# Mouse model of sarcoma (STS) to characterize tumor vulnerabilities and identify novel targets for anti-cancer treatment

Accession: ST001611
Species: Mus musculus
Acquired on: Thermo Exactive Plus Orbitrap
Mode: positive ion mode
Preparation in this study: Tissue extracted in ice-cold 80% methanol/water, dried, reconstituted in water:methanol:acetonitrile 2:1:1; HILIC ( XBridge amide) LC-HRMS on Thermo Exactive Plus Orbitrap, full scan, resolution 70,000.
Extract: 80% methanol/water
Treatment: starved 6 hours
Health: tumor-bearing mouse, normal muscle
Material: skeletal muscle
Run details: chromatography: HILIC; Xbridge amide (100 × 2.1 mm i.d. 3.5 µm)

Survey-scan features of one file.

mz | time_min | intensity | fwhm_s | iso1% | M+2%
701.560 | 3.48 | 4.2e5 | 22 | 47 | -
778.539 | 3.48 | 3.8e5 | 27 | 45 | -
854.570 | 3.48 | 3.2e5 | 26 | 57 | -
838.538 | 3.48 | 1.8e5 | 26 | 52 | -
89.394 | 3.48 | 1.6e5 | 15 | - | -
86.060 | 3.48 | 1.6e5 | 32 | - | -
762.507 | 3.48 | 1.1e5 | 26 | 44 | -
675.544 | 3.48 | 9.4e4 | 24 | 46 | 11
89.506 | 3.48 | 6.4e4 | 6 | - | -
826.537 | 3.48 | 5.8e4 | 27 | 53 | -
880.585 | 3.48 | 5.4e4 | 27 | 59 | -
89.393 | 3.48 | 4.7e4 | 15 | - | -
804.476 | 3.48 | 2.3e4 | 9 | - | -
150.059 | 3.51 | 1.1e5 | 17 | 8 | -
244.166 | 3.51 | 3.5e4 | 17 | - | -
81.045 | 3.51 | 3.1e4 | 20 | - | -
248.168 | 3.53 | 4.3e4 | 10 | - | -
158.013 | 3.53 | 2.2e4 | 9 | - | -
231.171 | 3.55 | 2.0e5 | 10 | 11 | -
142.035 | 3.55 | 5.1e4 | 14 | - | -
239.107 | 3.55 | 3.1e4 | 13 | - | -
99.055 | 3.55 | 3.0e4 | 20 | - | -
142.061 | 3.55 | 2.5e4 | 11 | - | -
165.051 | 3.55 | 2.5e4 | 14 | - | -
330.228 | 3.57 | 2.8e4 | 9 | - | -
382.259 | 3.57 | 2.7e4 | 9 | - | -
140.002 | 3.57 | 2.3e4 | 14 | - | -
852.551 | 3.59 | 8.8e4 | 23 | 64 | -
728.523 | 3.59 | 7.8e4 | 23 | - | -
144.066 | 3.59 | 7.0e4 | 16 | - | -
161.092 | 3.59 | 5.2e4 | 15 | - | -
300.217 | 3.59 | 2.3e4 | 14 | - | -
124.025 | 3.59 | 2.1e4 | 14 | - | -
754.538 | 3.61 | 3.5e5 | 23 | 48 | -
92.285 | 3.61 | 3.3e5 | 19 | - | -
159.113 | 3.61 | 2.9e5 | 16 | 9 | -
184.097 | 3.61 | 2.1e5 | 11 | 10 | -
98.984 | 3.61 | 1.5e5 | 24 | - | -
92.396 | 3.61 | 1.4e5 | 18 | - | -
155.011 | 3.61 | 1.4e5 | 11 | - | -
